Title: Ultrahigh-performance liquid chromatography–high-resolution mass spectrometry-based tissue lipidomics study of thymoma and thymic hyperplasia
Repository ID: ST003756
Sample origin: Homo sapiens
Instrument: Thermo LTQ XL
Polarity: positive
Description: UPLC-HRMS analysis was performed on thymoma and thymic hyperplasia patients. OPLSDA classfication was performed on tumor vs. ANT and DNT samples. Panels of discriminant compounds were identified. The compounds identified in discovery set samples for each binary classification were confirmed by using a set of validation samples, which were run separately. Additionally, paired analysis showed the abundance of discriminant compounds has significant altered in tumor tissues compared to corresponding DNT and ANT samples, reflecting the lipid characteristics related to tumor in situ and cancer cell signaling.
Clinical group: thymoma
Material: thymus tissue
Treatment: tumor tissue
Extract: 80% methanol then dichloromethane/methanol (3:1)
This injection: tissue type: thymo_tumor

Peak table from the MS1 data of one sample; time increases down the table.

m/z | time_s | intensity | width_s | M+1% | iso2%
614.571 | 875 | 4.2e4 | 12 | 40 | -
766.655 | 875 | 3.8e4 | 24 | - | -
776.652 | 875 | 1.9e4 | 9 | 41 | 57
645.543 | 877 | 1.2e5 | 7 | 27 | 6
828.684 | 877 | 5.0e4 | 16 | - | -
904.714 | 877 | 3.4e4 | 10 | 58 | 22
1028.880 | 877 | 1.4e4 | 8 | 54 | -
384.372 | 877 | 1.3e4 | 21 | - | -
668.619 | 878 | 5.8e4 | 7 | 30 | 10
661.516 | 878 | 5.6e4 | 7 | 46 | -
198.086 | 878 | 1.8e4 | 5 | - | -
384.336 | 879 | 2.8e4 | 35 | 28 | -
784.620 | 879 | 2.7e4 | 18 | 55 | -
808.621 | 880 | 7.8e4 | 7 | 49 | 8
826.631 | 880 | 1.9e4 | 8 | 50 | -
422.303 | 881 | 7.2e4 | 54 | - | -
854.699 | 881 | 5.6e4 | 11 | 63 | 19
671.558 | 881 | 2.0e4 | 7 | 34 | -
694.633 | 881 | 1.9e4 | 7 | 47 | -
780.633 | 881 | 1.9e4 | 42 | - | -
692.618 | 881 | 1.8e4 | 7 | 34 | -
677.691 | 881 | 1.3e4 | 8 | 59 | -
687.531 | 881 | 1.3e4 | 8 | 33 | -
798.681 | 882 | 2.1e4 | 7 | 43 | -
199.961 | 882 | 1.3e4 | 5 | - | -
708.511 | 883 | 4.1e4 | 43 | - | -
651.675 | 883 | 2.4e4 | 6 | 44 | -
989.958 | 883 | 1.3e4 | 6 | 84 | -
810.638 | 885 | 2.7e4 | 8 | 54 | -
721.644 | 885 | 1.4e4 | 48 | - | -
199.965 | 885 | 1.3e4 | 9 | - | -
818.589 | 886 | 6.1e4 | 66 | - | -
718.591 | 886 | 2.0e4 | 7 | 44 | -
1031.968 | 887 | 1.0e5 | 8 | 76 | 22
686.584 | 887 | 5.5e4 | 9 | 50 | 14
681.483 | 887 | 5.3e4 | 33 | - | -
198.088 | 887 | 2.4e4 | 5 | - | -
649.604 | 887 | 2.1e4 | 7 | - | -
663.452 | 887 | 1.7e4 | 45 | - | -
764.638 | 887 | 1.7e4 | 42 | - | -
162.159 | 887 | 1.6e4 | 6 | - | -
790.579 | 887 | 1.4e4 | 5 | - | -
870.693 | 888 | 5.8e4 | 16 | 56 | 17
1053.949 | 888 | 5.0e4 | 17 | 65 | 25
974.749 | 888 | 2.4e4 | 6 | 60 | -
709.514 | 888 | 1.9e4 | 47 | - | -
199.962 | 888 | 1.8e4 | 16 | - | -
707.676 | 888 | 1.7e4 | 6 | 46 | -
845.608 | 888 | 1.7e4 | 67 | - | -
920.709 | 888 | 1.7e4 | 12 | 67 | -
648.612 | 889 | 6.1e4 | 8 | 48 | 11
880.715 | 889 | 3.4e4 | 9 | 62 | -
648.583 | 889 | 2.0e4 | 6 | 44 | -
648.574 | 889 | 1.8e4 | 7 | - | -
772.273 | 890 | 1.8e4 | 8 | 75 | 46
198.084 | 891 | 2.4e4 | 18 | - | -
837.680 | 891 | 2.3e4 | 9 | 60 | -
604.602 | 891 | 1.6e4 | 7 | 44 | -
667.670 | 891 | 1.6e4 | 7 | - | -
885.662 | 891 | 1.5e4 | 7 | 48 | -
644.595 | 891 | 1.4e4 | 6 | 33 | -
656.581 | 892 | 6.6e4 | 9 | 36 | 7
674.644 | 892 | 4.7e4 | 7 | 45 | -
896.709 | 892 | 2.5e4 | 16 | 54 | -
894.693 | 892 | 2.3e4 | 8 | 66 | -
736.644 | 894 | 3.1e4 | 13 | 55 | -
815.667 | 894 | 1.8e4 | 7 | - | -
734.628 | 895 | 5.1e4 | 11 | 43 | -
648.605 | 895 | 2.2e4 | 7 | - | -
907.777 | 896 | 1.6e4 | 36 | - | -
828.646 | 897 | 2.2e4 | 16 | 61 | -
648.614 | 897 | 3.6e4 | 4 | 51 | -
760.643 | 897 | 2.2e4 | 24 | - | -
707.701 | 897 | 1.3e4 | 8 | 47 | -
802.632 | 898 | 9.7e4 | 7 | 44 | 12
852.645 | 898 | 1.9e4 | 7 | 63 | -
838.710 | 898 | 1.6e4 | 7 | 47 | -
906.259 | 899 | 9.6e4 | 6 | 67 | 53
384.365 | 899 | 1.2e4 | 11 | - | -
812.697 | 900 | 5.3e4 | 6 | - | -
906.774 | 900 | 2.6e4 | 33 | - | -
904.714 | 900 | 2.0e4 | 10 | - | -
794.685 | 900 | 2.0e4 | 18 | 53 | -
536.436 | 900 | 1.7e4 | 8 | 37 | -
861.735 | 900 | 1.4e4 | 7 | - | -
199.959 | 900 | 1.3e4 | 5 | - | -
311.014 | 901 | 6.8e4 | 111 | - | -
620.633 | 901 | 4.1e4 | 6 | 34 | -
860.732 | 901 | 1.6e4 | 26 | - | -
780.670 | 901 | 1.2e4 | 25 | - | -
829.714 | 902 | 6.7e4 | 15 | 45 | -
874.652 | 904 | 3.6e4 | 9 | 55 | -
912.764 | 905 | 2.7e4 | 23 | - | -
138.055 | 906 | 1.1e5 | 126 | - | -
198.078 | 906 | 1.6e4 | 6 | - | -
933.793 | 907 | 1.4e4 | 50 | - | -
636.629 | 908 | 8.1e4 | 7 | 33 | 5
830.699 | 908 | 5.7e4 | 12 | 41 | 15
786.659 | 908 | 1.6e4 | 18 | - | -
906.731 | 909 | 1.7e4 | 11 | 49 | -
